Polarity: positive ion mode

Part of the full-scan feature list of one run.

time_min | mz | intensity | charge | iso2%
2.50 | 760.879 | 8.9e3 | 2 | -
2.50 | 174.022 | 5.4e3 | - | -
2.50 | 222.147 | 4.6e3 | - | -
2.51 | 257.184 | 5.6e3 | - | -
2.51 | 269.126 | 9.1e3 | - | -
2.52 | 316.054 | 2.5e4 | - | -
2.52 | 88.952 | 2.3e4 | - | -
2.52 | 198.939 | 1.7e4 | - | -
2.52 | 285.102 | 1.4e4 | - | -
2.52 | 88.022 | 1.2e4 | - | -
2.52 | 318.877 | 1.2e4 | - | -
2.52 | 429.255 | 1.2e4 | - | -
2.52 | 188.917 | 1.1e4 | - | -
2.52 | 350.835 | 1.0e4 | - | -
2.52 | 231.908 | 9.9e3 | - | -
2.52 | 280.096 | 9.3e3 | - | -
2.52 | 120.080 | 8.9e3 | - | -
2.52 | 299.042 | 6.8e3 | - | -
2.52 | 100.111 | 6.6e3 | - | -
2.52 | 77.037 | 5.4e3 | - | -
2.52 | 585.373 | 1.1e4 | 1 | -
2.52 | 239.966 | 7.2e3 | - | -
2.52 | 236.070 | 5.1e3 | - | -
2.52 | 176.554 | 5.1e3 | - | -
2.52 | 293.190 | 4.2e3 | - | -
2.53 | 255.945 | 1.6e4 | - | -
2.53 | 523.235 | 1.3e4 | 3 | -
2.53 | 392.679 | 1.1e4 | - | -
2.53 | 765.371 | 1.0e4 | - | -
2.54 | 295.129 | 2.1e4 | 1 | -
2.54 | 396.875 | 1.5e4 | 1 | -
2.54 | 560.256 | 6.8e3 | 3 | -
2.54 | 588.776 | 4.5e3 | 2 | -
2.55 | 130.159 | 6.2e3 | - | -
2.55 | 820.897 | 4.9e3 | - | -
2.56 | 327.202 | 2.6e4 | 1 | -
2.56 | 344.227 | 1.8e4 | 1 | -
2.56 | 365.154 | 5.1e3 | - | -
2.56 | 481.221 | 7.3e3 | 2 | -
2.57 | 547.760 | 9.5e3 | 2 | -
2.57 | 378.159 | 4.1e3 | 3 | -
2.58 | 358.197 | 8.0e3 | - | -
2.58 | 154.004 | 4.1e3 | - | -
2.59 | 246.170 | 2.2e4 | - | -
2.59 | 144.101 | 5.2e3 | - | -
2.59 | 236.999 | 5.1e3 | - | -
2.60 | 269.079 | 5.6e3 | - | -
2.60 | 679.068 | 2.1e4 | - | -
2.60 | 679.212 | 2.0e4 | - | -
2.60 | 792.078 | 1.8e4 | - | -
2.60 | 678.927 | 1.7e4 | 1 | -
2.60 | 679.356 | 1.4e4 | - | -
2.60 | 791.914 | 1.3e4 | 3 | -
2.60 | 660.775 | 1.3e4 | - | -
2.60 | 660.918 | 1.2e4 | - | -
2.60 | 709.654 | 1.2e4 | 1 | -
2.60 | 792.414 | 1.1e4 | - | -
2.60 | 770.737 | 1.1e4 | 3 | -
2.60 | 710.504 | 9.6e3 | - | -
2.60 | 660.632 | 9.3e3 | - | -
2.60 | 621.573 | 8.4e3 | - | -
2.60 | 770.567 | 8.4e3 | 3 | -
2.60 | 661.058 | 8.1e3 | - | -
2.60 | 594.439 | 7.8e3 | - | -
2.60 | 834.413 | 7.7e3 | - | -
2.60 | 678.790 | 7.2e3 | - | -
2.60 | 791.743 | 5.7e3 | 1 | -
2.60 | 670.923 | 5.5e3 | - | -
2.60 | 679.642 | 5.3e3 | - | -
2.60 | 834.747 | 5.3e3 | - | -
2.60 | 661.207 | 5.2e3 | - | -
2.60 | 578.430 | 5.1e3 | - | -
2.60 | 715.499 | 5.1e3 | - | -
2.60 | 950.496 | 4.9e3 | - | -
2.60 | 578.559 | 4.5e3 | - | -
2.60 | 671.068 | 4.5e3 | - | -
2.60 | 660.491 | 4.2e3 | - | -
2.60 | 578.180 | 4.2e3 | - | -
2.61 | 709.795 | 3.1e4 | 1 | -
2.61 | 828.091 | 2.9e4 | 3 | -
2.61 | 710.221 | 2.9e4 | - | -
2.61 | 710.365 | 2.3e4 | - | -
2.61 | 827.925 | 2.2e4 | 3 | -
2.61 | 621.323 | 1.2e4 | - | -
2.61 | 621.450 | 1.2e4 | - | -
2.61 | 710.513 | 1.0e4 | - | -
2.61 | 621.204 | 1.0e4 | 2 | -
2.61 | 679.501 | 8.9e3 | - | -
2.61 | 594.314 | 7.6e3 | - | -
2.61 | 827.755 | 7.6e3 | - | -
2.61 | 993.504 | 7.2e3 | - | -
2.61 | 993.706 | 6.9e3 | - | -
2.61 | 715.355 | 6.1e3 | - | -
2.61 | 594.185 | 5.7e3 | - | -
2.61 | 547.177 | 4.9e3 | - | -
2.61 | 578.301 | 4.9e3 | - | -
2.61 | 993.905 | 4.8e3 | - | -
2.61 | 782.571 | 4.6e3 | 3 | -
2.61 | 834.246 | 4.5e3 | 3 | -
2.61 | 993.305 | 4.5e3 | 1 | -
2.61 | 715.648 | 4.3e3 | - | -
2.61 | 670.777 | 4.1e3 | - | -
2.61 | 828.427 | 1.7e4 | - | -
2.61 | 652.805 | 1.3e4 | 2 | -
2.61 | 678.779 | 5.1e3 | 1 | -
2.61 | 448.188 | 4.6e3 | 3 | -
2.62 | 218.974 | 4.6e3 | - | -
2.62 | 177.138 | 4.1e3 | - | -
2.62 | 442.591 | 8.1e3 | 3 | -
2.63 | 218.977 | 4.9e3 | - | -
2.63 | 677.639 | 6.1e3 | - | -
2.63 | 285.203 | 4.6e3 | - | -
2.64 | 733.844 | 6.6e3 | 2 | -
2.64 | 677.498 | 6.0e3 | - | -
2.64 | 320.123 | 5.8e3 | - | -
2.64 | 790.243 | 5.0e3 | 2 | -
2.64 | 677.355 | 4.9e3 | - | -
2.64 | 677.778 | 4.7e3 | - | -
2.64 | 593.061 | 4.4e3 | - | -
2.64 | 176.552 | 4.4e3 | - | -
2.64 | 231.907 | 5.9e3 | - | -
2.65 | 246.167 | 1.1e4 | - | -
2.65 | 236.073 | 4.7e3 | - | -
2.66 | 388.253 | 2.5e4 | 1 | -
2.66 | 362.240 | 1.4e4 | 1 | -
2.66 | 371.224 | 1.3e4 | 1 | -
2.67 | 599.391 | 4.4e3 | - | -
2.67 | 519.766 | 4.3e3 | 2 | -
2.67 | 237.002 | 5.1e3 | - | -
2.69 | 272.186 | 1.9e4 | - | -
2.69 | 543.616 | 1.8e4 | 3 | -
2.69 | 377.146 | 8.1e3 | 1 | -
2.69 | 417.451 | 5.7e3 | 2 | -
2.69 | 336.192 | 5.6e3 | 1 | -
2.69 | 417.701 | 4.4e3 | - | -
2.69 | 246.167 | 6.3e3 | - | -
2.69 | 617.361 | 6.2e3 | 1 | -
2.70 | 215.125 | 2.0e4 | 1 | -
2.70 | 462.574 | 4.2e3 | 3 | -
2.70 | 758.970 | 2.5e4 | 1 | -
2.70 | 777.887 | 1.8e4 | - | -
2.70 | 147.091 | 1.6e4 | 1 | -
2.70 | 778.137 | 1.6e4 | - | -
2.70 | 777.633 | 9.9e3 | 1 | -
2.70 | 330.202 | 6.1e3 | 1 | -
2.70 | 207.122 | 4.4e3 | - | -
2.71 | 758.775 | 2.3e4 | 1 | -
2.71 | 759.175 | 2.2e4 | - | -
2.71 | 759.374 | 1.3e4 | - | -
2.71 | 948.461 | 1.1e4 | 2 | -
2.71 | 948.212 | 1.0e4 | 2 | -
2.71 | 758.574 | 1.0e4 | 1 | -
2.71 | 766.563 | 7.3e3 | - | -
2.71 | 766.363 | 5.6e3 | - | -
2.71 | 766.766 | 5.2e3 | - | -
2.71 | 947.963 | 5.1e3 | - | -
2.71 | 279.092 | 7.6e3 | - | -
2.71 | 778.381 | 7.0e3 | - | -
2.71 | 766.554 | 5.5e3 | - | -
2.71 | 766.959 | 4.6e3 | - | -
2.72 | 541.225 | 5.1e3 | - | -
2.72 | 516.307 | 9.2e3 | 2 | -
2.72 | 273.951 | 6.9e3 | - | -
2.72 | 236.070 | 4.7e3 | - | -
2.74 | 413.883 | 8.7e3 | 3 | -
2.74 | 218.151 | 8.1e3 | - | -
2.75 | 432.278 | 3.1e4 | 1 | -
2.75 | 437.235 | 3.1e4 | 1 | -
2.75 | 300.199 | 2.5e4 | 2 | -
2.75 | 415.253 | 8.6e3 | - | -
2.75 | 538.782 | 5.5e3 | 2 | -
2.75 | 538.529 | 5.1e3 | 2 | -
2.76 | 218.974 | 5.0e3 | - | -
2.76 | 263.138 | 4.4e3 | - | -
2.76 | 343.130 | 1.1e4 | 1 | -
2.76 | 525.869 | 1.0e4 | - | -
2.76 | 360.239 | 7.2e3 | - | -
2.76 | 657.335 | 4.6e3 | - | -
2.76 | 656.825 | 4.4e3 | - | -
2.77 | 526.065 | 7.9e3 | - | -
2.77 | 525.671 | 6.2e3 | - | -
2.77 | 657.079 | 5.9e3 | 2 | -
2.77 | 526.272 | 5.4e3 | - | -
2.78 | 544.630 | 8.7e3 | 3 | -
2.78 | 397.227 | 8.4e3 | 2 | -
2.78 | 657.088 | 5.7e3 | - | -
2.78 | 257.975 | 5.4e3 | 1 | -
2.78 | 248.220 | 2.2e4 | - | -
2.79 | 441.790 | 1.2e4 | 2 | -
2.79 | 442.926 | 7.4e3 | 3 | -
2.79 | 882.564 | 6.0e3 | 1 | -
2.79 | 294.863 | 4.4e3 | 3 | -
2.80 | 245.135 | 6.3e3 | - | -
2.80 | 555.363 | 5.4e3 | - | -
2.80 | 236.073 | 4.6e3 | - | -
2.80 | 231.907 | 6.1e3 | - | -
2.81 | 139.018 | 1.1e4 | - | -
2.81 | 239.966 | 7.6e3 | - | -
2.81 | 462.253 | 7.5e3 | - | -
2.82 | 433.982 | 2.0e4 | 2 | -
2.82 | 429.730 | 9.9e3 | - | -
2.82 | 443.469 | 6.9e3 | - | -
2.82 | 443.719 | 6.9e3 | - | -
2.82 | 557.296 | 5.6e3 | 3 | -
2.82 | 434.237 | 1.8e4 | - | -
2.82 | 429.480 | 1.1e4 | 2 | -
2.82 | 469.259 | 7.3e3 | 2 | -
2.82 | 590.953 | 6.3e3 | 3 | -
2.83 | 481.261 | 1.8e4 | 1 | -
2.84 | 476.308 | 2.4e4 | 1 | -
2.84 | 601.986 | 5.6e3 | 3 | -
2.85 | 307.483 | 2.9e4 | 2 | -
2.85 | 431.997 | 1.4e4 | 1 | -
2.85 | 461.199 | 1.3e4 | - | -
2.85 | 597.990 | 6.6e3 | 1 | 17
2.85 | 451.739 | 6.0e3 | 2 | -
2.85 | 451.994 | 6.0e3 | 2 | -
2.85 | 308.482 | 5.8e3 | - | -
2.85 | 299.494 | 4.6e3 | 2 | -
2.85 | 217.038 | 4.5e3 | - | -
2.86 | 578.253 | 5.3e3 | 3 | -
2.87 | 434.194 | 7.2e3 | - | -
2.87 | 479.241 | 6.2e3 | - | -
2.87 | 625.664 | 1.7e4 | 3 | -
2.87 | 470.253 | 8.8e3 | - | -
2.87 | 478.991 | 5.7e3 | 2 | -
2.87 | 536.580 | 4.2e3 | 3 | -
2.88 | 523.936 | 2.8e4 | 3 | -
2.88 | 360.187 | 6.8e3 | 3 | -
2.88 | 393.955 | 6.7e3 | - | -
2.88 | 402.688 | 5.7e3 | - | -
2.88 | 402.941 | 5.2e3 | - | -
2.89 | 577.550 | 4.5e3 | - | -
2.90 | 475.324 | 1.2e4 | 1 | -
2.91 | 279.092 | 7.3e3 | - | -
2.91 | 520.332 | 1.6e4 | - | -
2.91 | 525.288 | 1.2e4 | - | -
2.91 | 231.904 | 5.9e3 | - | -
2.91 | 236.070 | 4.1e3 | - | -
2.92 | 572.811 | 7.6e3 | 2 | -
2.92 | 394.862 | 5.7e3 | 3 | -
2.93 | 471.008 | 8.4e3 | 2 | -
2.93 | 471.260 | 8.1e3 | - | -
2.93 | 304.211 | 4.2e3 | - | -
2.93 | 564.817 | 8.8e3 | - | -
2.93 | 483.761 | 6.7e3 | 2 | -
2.93 | 471.507 | 4.6e3 | - | -
2.94 | 126.990 | 5.4e3 | - | -
2.95 | 599.839 | 7.6e3 | 2 | -
2.95 | 236.999 | 5.8e3 | - | -
2.95 | 571.331 | 5.6e3 | - | -
2.95 | 257.975 | 5.2e3 | - | -
2.95 | 448.212 | 4.3e3 | - | -
2.96 | 272.933 | 8.9e3 | - | -
2.97 | 272.936 | 8.8e3 | - | -
2.97 | 569.309 | 7.0e3 | 1 | -
2.98 | 564.358 | 1.0e4 | 1 | -
2.98 | 459.228 | 1.8e4 | 2 | -
2.98 | 612.314 | 1.1e4 | - | -
2.98 | 374.229 | 4.5e3 | - | -
2.99 | 459.481 | 1.9e4 | - | -
2.99 | 611.967 | 7.9e3 | - | -
2.99 | 459.982 | 5.1e3 | - | -
2.99 | 612.634 | 4.9e3 | - | -
3.00 | 437.252 | 4.7e3 | 2 | -
3.00 | 183.184 | 1.7e4 | 1 | -
3.00 | 265.223 | 1.3e4 | 2 | -
3.00 | 283.096 | 4.4e3 | - | -
3.01 | 783.358 | 4.7e3 | 2 | -
3.02 | 88.952 | 2.1e4 | - | -
3.02 | 316.054 | 2.0e4 | 1 | -
3.02 | 198.940 | 1.8e4 | - | -
3.02 | 318.877 | 1.6e4 | - | -
3.02 | 188.919 | 1.4e4 | - | -
3.02 | 273.955 | 1.1e4 | - | -
3.02 | 231.907 | 8.5e3 | - | -
3.02 | 101.949 | 8.3e3 | - | -
3.02 | 259.992 | 7.3e3 | - | -
3.02 | 100.112 | 7.1e3 | - | -
3.02 | 468.711 | 5.9e3 | - | -
3.02 | 77.037 | 5.9e3 | - | -
3.02 | 120.078 | 5.2e3 | - | -
3.02 | 216.950 | 4.2e3 | - | -
3.02 | 167.013 | 2.0e4 | - | -
3.02 | 167.548 | 5.1e3 | - | -
3.03 | 126.990 | 4.9e3 | - | -
3.04 | 613.340 | 4.2e3 | - | -
3.05 | 695.574 | 4.4e3 | 2 | -
3.06 | 695.822 | 5.0e3 | - | -
3.06 | 520.267 | 4.7e3 | 3 | -
3.07 | 551.902 | 4.1e3 | - | -
3.08 | 246.042 | 5.8e3 | - | -
3.08 | 205.015 | 5.0e3 | - | -
3.08 | 334.975 | 4.6e3 | - | -
3.08 | 218.974 | 4.6e3 | - | -
3.08 | 200.037 | 4.1e3 | - | -
3.08 | 556.989 | 1.0e4 | 3 | -
3.08 | 251.023 | 8.8e3 | - | -
3.08 | 264.055 | 4.3e3 | - | -
3.09 | 260.185 | 5.3e3 | - | -
3.09 | 627.325 | 4.6e3 | 3 | -
3.09 | 336.166 | 2.3e4 | - | -
3.09 | 652.408 | 5.4e3 | 1 | -
3.09 | 257.975 | 5.2e3 | - | -
3.09 | 326.066 | 4.6e3 | - | -
3.10 | 423.573 | 9.5e3 | 3 | -
3.11 | 279.092 | 7.7e3 | 1 | -
3.11 | 726.339 | 7.2e3 | 2 | -
3.11 | 243.206 | 1.8e4 | - | -
3.11 | 463.214 | 6.0e3 | - | -
3.11 | 177.951 | 5.5e3 | - | -
3.12 | 506.268 | 5.8e3 | 2 | -
3.12 | 506.515 | 5.6e3 | - | -
3.12 | 326.826 | 5.4e3 | 3 | -
3.12 | 489.730 | 4.7e3 | 2 | -
3.13 | 236.999 | 5.6e3 | - | -
3.13 | 506.521 | 4.7e3 | - | -
3.14 | 273.166 | 1.8e4 | - | -
3.14 | 713.422 | 1.1e4 | - | -
3.14 | 357.215 | 6.1e3 | - | -
3.14 | 126.990 | 4.8e3 | - | -
3.15 | 714.019 | 1.2e4 | 3 | -
3.15 | 260.185 | 1.2e4 | - | -
3.15 | 217.107 | 9.0e3 | - | -
3.15 | 291.111 | 7.2e3 | - | -
3.15 | 559.343 | 5.5e3 | - | -
3.16 | 460.255 | 4.6e3 | - | -
3.16 | 173.081 | 4.4e3 | - | -
3.17 | 182.435 | 1.4e4 | - | -
3.19 | 120.080 | 5.5e3 | - | -
3.19 | 192.101 | 5.3e3 | - | -
3.21 | 82.014 | 6.5e3 | - | -
3.21 | 503.786 | 5.6e3 | - | -
3.21 | 188.069 | 5.5e3 | - | -
3.22 | 271.117 | 6.0e3 | - | -
3.22 | 503.535 | 4.3e3 | 2 | -
3.22 | 126.993 | 4.9e3 | - | -
3.23 | 576.327 | 4.1e3 | - | -
3.25 | 255.945 | 1.5e4 | - | -
3.25 | 218.151 | 6.8e3 | - | -
3.26 | 622.348 | 1.3e4 | 2 | -
3.26 | 272.933 | 9.4e3 | - | -
3.26 | 641.324 | 5.2e3 | 2 | -
3.26 | 633.339 | 4.2e3 | 2 | -
3.26 | 259.203 | 2.9e4 | - | -
3.26 | 427.883 | 5.8e3 | 3 | -
3.27 | 259.199 | 2.5e4 | - | -
3.28 | 554.028 | 8.0e3 | - | -
3.28 | 553.782 | 1.2e4 | 2 | -
3.28 | 553.534 | 1.0e4 | - | -
3.28 | 256.168 | 6.3e3 | 1 | -
3.28 | 737.703 | 5.2e3 | 3 | -
3.29 | 126.990 | 4.9e3 | - | -
3.30 | 203.063 | 1.3e4 | - | -
3.30 | 236.999 | 5.5e3 | - | -
3.30 | 273.955 | 5.3e3 | - | -
3.30 | 315.077 | 4.2e3 | - | -
3.31 | 299.108 | 1.6e4 | - | -
3.31 | 406.652 | 8.1e3 | 2 | -
3.31 | 910.054 | 1.2e4 | - | -
3.31 | 910.500 | 4.3e3 | - | -
3.32 | 819.047 | 2.0e4 | - | -
3.32 | 909.942 | 1.4e4 | - | -
3.32 | 909.825 | 1.1e4 | 3 | -
3.32 | 682.711 | 9.2e3 | - | -
3.32 | 910.277 | 8.1e3 | - | -
3.32 | 682.879 | 7.9e3 | - | -
3.32 | 910.389 | 4.8e3 | - | -
3.32 | 744.683 | 2.0e4 | - | -
3.32 | 744.862 | 1.8e4 | - | -
3.32 | 819.353 | 1.3e4 | - | -
3.32 | 909.836 | 1.1e4 | 3 | -
3.32 | 745.050 | 8.2e3 | - | -
3.33 | 769.249 | 1.9e4 | - | -
3.33 | 819.153 | 1.8e4 | - | -
3.33 | 185.114 | 1.8e4 | - | -
3.33 | 819.455 | 7.4e3 | - | -
3.33 | 939.851 | 6.3e3 | - | -
3.33 | 830.756 | 4.4e3 | - | -
3.33 | 218.974 | 4.2e3 | - | -
3.33 | 846.070 | 1.3e4 | - | -
3.33 | 846.272 | 8.3e3 | - | -
3.33 | 651.217 | 4.7e3 | - | -
3.34 | 705.395 | 1.1e4 | - | -
3.34 | 273.951 | 5.0e3 | - | -
3.34 | 705.560 | 4.2e3 | - | -
3.34 | 255.945 | 1.5e4 | - | -
3.34 | 830.596 | 6.7e3 | - | -
3.35 | 240.150 | 2.4e4 | 1 | -
3.35 | 279.096 | 8.0e3 | - | -
3.36 | 846.168 | 1.4e4 | - | -
3.36 | 536.280 | 8.0e3 | 2 | -
3.36 | 939.740 | 6.1e3 | - | -
3.36 | 769.432 | 1.2e4 | - | -
3.36 | 846.270 | 1.0e4 | - | -
3.36 | 939.843 | 8.1e3 | 3 | -
3.37 | 594.546 | 1.1e4 | 2 | -
3.37 | 939.959 | 1.0e4 | - | -
3.37 | 594.296 | 9.5e3 | 2 | -
3.37 | 940.298 | 7.0e3 | - | -
